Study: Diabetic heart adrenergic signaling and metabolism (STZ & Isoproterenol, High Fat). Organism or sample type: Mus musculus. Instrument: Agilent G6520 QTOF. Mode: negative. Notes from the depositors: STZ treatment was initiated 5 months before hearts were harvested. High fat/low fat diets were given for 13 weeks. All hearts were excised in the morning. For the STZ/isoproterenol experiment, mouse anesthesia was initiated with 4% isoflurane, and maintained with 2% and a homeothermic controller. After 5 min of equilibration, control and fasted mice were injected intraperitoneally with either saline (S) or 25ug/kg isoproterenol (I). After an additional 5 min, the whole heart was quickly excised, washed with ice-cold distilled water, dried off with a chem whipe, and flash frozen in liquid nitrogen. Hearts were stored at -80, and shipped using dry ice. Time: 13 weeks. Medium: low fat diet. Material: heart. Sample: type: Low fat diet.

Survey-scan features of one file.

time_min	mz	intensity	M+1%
13.91	533.937	1.4e3	-
13.91	309.015	1.3e3	-
13.91	419.048	1.0e3	-
13.91	965.590	9.1e2	63
13.92	473.999	2.1e3	-
13.92	189.978	1.9e3	-
13.92	259.921	1.1e3	-
13.92	256.223	1.0e3	-
13.92	309.019	9.1e2	-
13.94	525.972	2.9e3	-
13.94	509.995	2.4e3	20
13.94	547.951	2.1e3	17
13.94	488.013	1.3e3	-
13.94	563.942	1.3e3	-
13.94	450.893	1.2e3	-
13.94	527.967	9.5e2	-
13.96	360.987	3.0e3	-
13.96	323.032	2.0e3	-
13.96	531.976	1.0e3	-
13.97	561.965	2.8e3	-
13.97	583.949	1.1e3	-
13.99	539.984	3.7e3	19
13.99	524.010	2.2e3	20
13.99	599.922	1.5e3	-
13.99	545.992	1.4e3	-
13.99	784.925	1.2e3	35
14.02	979.603	1.4e3	-
14.04	560.005	2.6e3	21
14.04	437.058	1.3e3	-
14.04	371.995	9.9e2	-
14.04	614.933	9.3e2	-
14.04	1067.013	8.4e2	-
14.06	219.967	4.5e3	-
14.06	337.048	4.3e3	15
14.06	553.998	3.7e3	20
14.06	629.908	2.0e3	21
14.06	538.021	2.0e3	20
14.06	577.968	2.0e3	-
14.06	798.935	1.2e3	-
14.06	466.903	1.2e3	-
14.06	782.967	9.1e2	35
14.06	359.030	8.7e2	-
14.06	208.010	8.4e2	-
14.07	203.993	4.2e3	-
14.07	591.953	3.6e3	24
14.07	597.963	2.4e3	21
14.07	221.965	1.8e3	-
14.07	1070.523	8.6e2	-
14.09	613.933	3.3e3	-
14.09	281.965	2.4e3	-
14.09	448.934	1.0e3	-
14.09	225.975	1.0e3	-
14.09	376.006	8.7e2	-
14.11	464.907	1.9e3	-
14.11	687.866	9.1e2	-
14.12	223.982	3.9e3	-
14.12	321.900	2.8e3	-
14.12	259.919	2.4e3	-
14.12	265.992	1.6e3	-
14.12	480.881	1.5e3	-
14.12	446.940	1.0e3	-
14.12	430.966	9.3e2	-
14.14	313.887	1.1e3	-
14.16	305.926	3.2e3	-
14.16	243.945	1.4e3	-
14.16	361.889	1.0e3	-
14.16	248.960	1.0e3	-
14.16	289.953	8.9e2	-
14.17	297.913	1.2e3	-
14.19	379.856	9.8e2	-
14.21	258.913	9.3e2	-
14.22	294.808	1.9e3	-
14.24	108.895	2.0e3	-
14.24	358.785	1.3e3	-
14.24	489.254	1.1e3	-
14.24	247.030	1.1e3	-
14.24	418.050	9.5e2	-
14.26	230.837	8.5e2	-
14.27	419.047	3.1e3	18
14.27	110.892	1.5e3	-
14.29	160.052	2.1e3	-
14.29	238.849	1.9e3	-
14.29	603.937	1.4e3	-
14.29	222.875	1.3e3	-
14.29	114.976	1.3e3	-
14.29	342.810	1.0e3	-
14.31	145.087	9.5e2	-
14.31	489.261	9.2e2	-
14.31	180.942	8.3e2	-
14.32	156.906	1.4e3	-
14.34	310.779	1.0e3	-
14.36	292.814	1.4e3	-
14.36	358.783	1.1e3	-
14.36	296.806	9.3e2	-
14.37	487.081	4.2e3	-
14.37	523.057	1.9e3	25
14.37	561.011	1.0e3	-
14.39	525.040	3.0e3	15
14.39	662.077	9.6e2	-
14.39	260.871	9.5e2	-
14.39	509.066	9.2e2	-
14.39	228.838	8.6e2	-
14.41	260.867	1.0e3	-
14.41	114.918	9.9e2	-
14.41	501.245	9.0e2	-
14.42	154.934	3.5e3	-
14.42	577.988	1.9e3	-
14.42	60.989	1.7e3	-
14.42	488.081	9.9e2	-
14.44	204.902	2.7e3	-
14.46	72.965	1.3e3	-
14.46	405.141	9.0e2	-
14.47	278.835	1.3e3	-
14.49	276.840	1.9e3	-
14.51	188.891	9.5e2	-
14.54	248.962	9.5e2	-
14.56	461.257	1.0e3	-
14.56	253.036	9.0e2	-
14.57	443.113	1.5e3	-
14.60	154.932	3.2e3	-
14.64	422.145	1.3e3	-
14.65	116.952	1.6e3	-
14.70	364.103	1.7e3	-
14.70	210.989	8.1e2	-
14.72	441.114	2.1e3	-
14.72	132.929	1.5e3	-
14.75	282.239	1.0e3	-
14.79	443.120	8.6e2	-
14.84	238.850	1.2e3	-
14.89	122.960	1.1e3	-
14.89	501.238	8.4e2	-
14.90	461.250	9.8e2	-
14.92	399.013	2.0e3	-
14.94	147.057	8.4e2	-
14.95	383.039	1.1e3	-
14.97	325.015	1.1e3	-
14.97	248.961	8.4e2	-
14.99	146.035	1.9e3	-
15.00	253.204	8.1e2	-
15.04	249.018	8.2e2	-
15.05	276.977	2.8e3	-
15.05	274.039	1.1e3	-
15.07	261.003	1.3e3	-
15.09	136.928	1.2e3	-
15.10	134.890	1.1e3	-
15.19	258.026	1.1e3	-
15.20	325.008	9.4e2	-
15.22	461.258	1.0e3	-
15.27	447.248	8.5e2	-
15.28	198.943	1.0e3	-
15.30	249.019	8.4e2	-
15.33	272.043	1.9e3	-
15.33	136.927	9.6e2	-
15.35	289.101	4.1e3	-
15.35	271.088	8.7e2	-
15.37	501.241	8.1e2	-
15.38	482.989	2.8e3	-
15.40	467.016	2.1e3	24
15.40	518.963	8.9e2	-
15.42	325.013	1.3e3	-
15.42	520.950	9.0e2	-
15.43	387.103	1.5e3	-
15.45	470.237	1.5e3	44
15.47	444.222	8.5e2	-
15.48	828.961	1.4e3	-
15.52	256.223	1.1e3	-
15.53	286.898	8.6e2	-
15.55	146.035	1.0e3	-
15.57	274.039	1.3e3	-
15.57	134.887	1.3e3	-
15.57	280.223	1.1e3	-
15.58	198.943	1.3e3	-
15.58	463.249	9.1e2	-
15.60	249.019	9.0e2	-
15.62	78.954	1.7e3	-
15.62	249.023	9.7e2	-
15.62	254.061	8.4e2	-
15.63	167.027	1.1e3	-
15.63	309.061	1.0e3	-
15.65	143.037	1.9e3	-
15.65	513.273	1.1e3	-
15.65	529.266	8.1e2	-
15.67	242.067	2.8e3	-
15.67	122.975	2.4e3	-
15.67	461.252	1.4e3	-
15.67	152.003	8.1e2	-
15.68	182.048	4.4e3	-
15.68	96.963	3.0e3	-
15.68	365.998	1.3e3	-
15.68	329.059	1.2e3	-
15.68	218.023	9.7e2	-
15.68	347.073	9.7e2	-
15.68	515.259	9.4e2	-
15.68	145.051	8.9e2	-
15.68	330.051	8.8e2	-
15.68	388.117	8.3e2	-
15.70	346.015	1.5e3	-
15.70	401.973	1.0e3	-
15.70	444.224	8.1e2	-
15.72	487.263	2.6e3	39
15.72	95.956	1.4e3	-
15.72	228.087	9.0e2	-
15.73	244.048	1.1e3	-
15.75	273.078	1.0e3	-
15.75	472.227	8.6e2	-
15.77	489.256	1.6e3	-
15.77	288.053	1.0e3	-
15.77	488.257	1.0e3	-
15.77	501.245	9.4e2	-
15.77	177.026	8.9e2	-
15.78	489.260	1.5e3	-
15.78	381.971	1.1e3	-
15.80	325.011	1.5e3	-
15.80	513.275	1.1e3	-
15.82	274.038	1.3e3	-
15.83	134.890	1.4e3	-
15.86	503.254	1.1e3	-
15.90	345.072	1.8e3	-
15.90	517.252	8.1e2	-
15.91	515.264	1.1e3	-
15.93	258.909	1.4e3	-
15.98	441.113	1.5e3	-
15.98	345.066	1.3e3	-
15.98	210.918	8.7e2	-
16.00	463.250	8.7e2	-
16.01	249.020	1.0e3	-
16.06	472.229	8.4e2	-
16.10	714.136	1.3e3	30
16.10	461.254	1.3e3	-
16.11	345.074	1.6e3	-
16.11	146.034	8.9e2	-
16.13	325.008	1.5e3	-
16.15	247.029	2.0e3	-
16.15	173.948	8.1e2	-
16.16	461.255	1.2e3	-
16.21	444.216	8.2e2	-
16.23	134.886	1.3e3	-
16.25	916.435	1.5e3	94
16.26	198.943	1.4e3	-
16.26	282.238	1.1e3	-
16.26	177.954	8.7e2	-
16.28	78.953	2.5e3	-
16.28	197.959	9.9e2	-
16.30	161.985	1.1e3	-
16.35	141.008	1.3e3	-
16.35	880.913	9.3e2	81
16.36	194.896	1.3e3	-
16.36	249.019	9.0e2	-
16.38	444.224	1.0e3	-
16.40	116.953	1.4e3	-
16.40	327.004	8.4e2	-
16.41	256.222	8.2e2	-
16.45	325.010	1.7e3	22
16.45	146.035	8.5e2	-
16.45	501.239	8.5e2	-
16.51	116.949	1.3e3	-
16.53	280.223	9.6e2	-
16.53	513.276	8.8e2	-
16.54	274.040	1.3e3	-
16.56	198.945	1.2e3	-
16.58	256.225	9.2e2	-
16.63	515.258	8.3e2	-
16.64	472.231	8.7e2	-
16.66	714.140	2.1e3	24
16.69	248.962	8.4e2	-
16.71	488.263	8.6e2	-
16.83	503.251	9.1e2	-
16.89	325.006	1.5e3	29
16.91	116.952	1.3e3	-
16.93	983.965	1.8e3	24
16.93	488.258	8.6e2	-
16.94	390.237	8.9e2	-
16.96	447.254	1.2e3	-
16.96	249.023	9.1e2	-
16.96	463.256	8.6e2	-
16.99	198.943	1.3e3	-
17.06	256.223	1.0e3	-
17.08	434.278	9.8e2	-
17.11	194.901	1.1e3	-
17.14	938.965	8.9e2	-
17.21	489.258	1.6e3	-
17.21	449.271	1.2e3	-
17.21	268.887	9.7e2	-
17.24	325.008	1.7e3	-
17.24	194.897	1.4e3	-
17.26	463.247	8.3e2	-
17.29	174.944	1.1e3	-
17.29	248.960	9.4e2	-
17.29	513.275	8.6e2	-
17.31	122.961	1.5e3	-
17.31	581.339	8.1e2	-
17.36	287.898	9.3e2	-
17.36	515.266	8.7e2	-
17.37	327.005	9.0e2	-
17.39	132.927	1.0e3	-
17.39	503.258	8.8e2	-
17.41	247.027	1.5e3	-
17.41	274.040	1.2e3	-
17.42	214.904	1.5e3	-
17.42	120.030	8.3e2	-
17.57	116.948	1.4e3	-
17.59	449.275	9.6e2	-
17.59	112.044	9.4e2	-
17.61	201.014	1.1e3	-
17.61	581.344	9.0e2	-
17.62	134.886	1.3e3	-
17.67	247.029	1.3e3	-
17.71	433.277	2.9e3	-
17.72	503.261	8.7e2	-
17.76	447.255	1.0e3	-
17.77	287.896	1.2e3	-
17.79	134.888	9.7e2	-
17.79	174.945	9.6e2	-
17.82	449.271	1.2e3	-
17.89	434.278	1.0e3	-
17.90	489.252	1.2e3	-
17.94	233.912	3.3e3	-
17.94	461.253	1.9e3	-
17.94	274.039	1.0e3	-
17.95	203.055	1.2e3	-
17.99	217.073	2.0e3	-
18.00	288.895	3.3e3	-
18.02	210.919	2.4e3	-
18.02	196.893	1.4e3	-
18.04	162.829	8.1e2	-
18.05	229.071	2.2e3	-
18.05	268.888	1.1e3	-
18.07	307.062	1.2e3	-
18.07	345.074	1.2e3	-
18.07	463.253	1.1e3	-
18.09	155.938	8.8e2	-
18.10	280.223	1.0e3	-
18.12	239.024	9.4e2	-
18.14	325.011	1.4e3	-
18.15	292.878	2.5e3	-
18.17	196.894	1.4e3	-
18.17	274.868	9.1e2	-
18.19	447.045	1.2e3	-
18.19	463.015	9.7e2	-
18.20	503.256	8.5e2	-
18.24	461.249	1.8e3	-
18.24	231.085	1.1e3	-
18.25	252.042	3.7e3	-
18.29	253.037	3.8e3	15
18.29	214.903	1.7e3	-
18.29	364.873	1.4e3	-
18.30	245.100	1.5e3	-
18.34	407.263	2.8e3	-
18.34	447.252	1.1e3	-
18.37	196.892	1.4e3	-
18.37	435.264	8.1e2	-
18.40	340.041	9.3e2	-
18.40	391.138	8.9e2	-
18.42	177.024	1.1e3	-
18.42	243.086	8.2e2	-
18.43	233.018	2.5e3	-
18.43	59.010	1.9e3	-
18.43	983.965	1.5e3	-
18.43	357.090	1.4e3	-
18.43	173.948	1.2e3	-
18.43	325.009	1.2e3	-
18.45	234.910	3.0e3	-
18.45	310.887	1.6e3	-
18.45	194.898	1.3e3	-
18.47	263.100	8.1e2	-
18.48	287.898	1.3e3	-
18.48	257.066	1.1e3	-
18.48	256.223	9.2e2	-
18.48	463.252	8.5e2	-
18.52	366.870	1.0e3	-
18.52	116.950	1.0e3	-
18.53	581.241	1.0e3	-
18.53	204.900	9.0e2	-
18.55	245.991	1.4e3	-
18.55	377.116	1.0e3	-
18.55	938.968	1.0e3	-
18.55	345.086	9.8e2	-
18.55	275.203	8.4e2	-
18.57	377.124	1.2e3	-
18.57	196.895	1.0e3	-
18.57	257.912	9.2e2	-
18.58	261.965	9.4e2	-
18.60	202.058	8.7e2	-
18.62	309.086	2.5e3	17
18.62	189.044	1.3e3	-
18.62	581.244	9.9e2	-
18.65	231.055	1.7e3	-
18.65	205.060	9.9e2	-
18.65	216.075	8.4e2	-
18.67	188.046	2.9e3	-
18.67	233.061	1.5e3	-
18.67	170.036	8.4e2	-
18.68	156.935	1.2e3	-
18.70	71.009	2.1e3	-
18.72	203.051	2.4e3	-
18.73	247.030	1.0e3	-
18.75	156.021	1.4e3	-
18.75	112.038	1.4e3	-
18.75	322.030	1.2e3	-
18.75	635.094	8.8e2	-
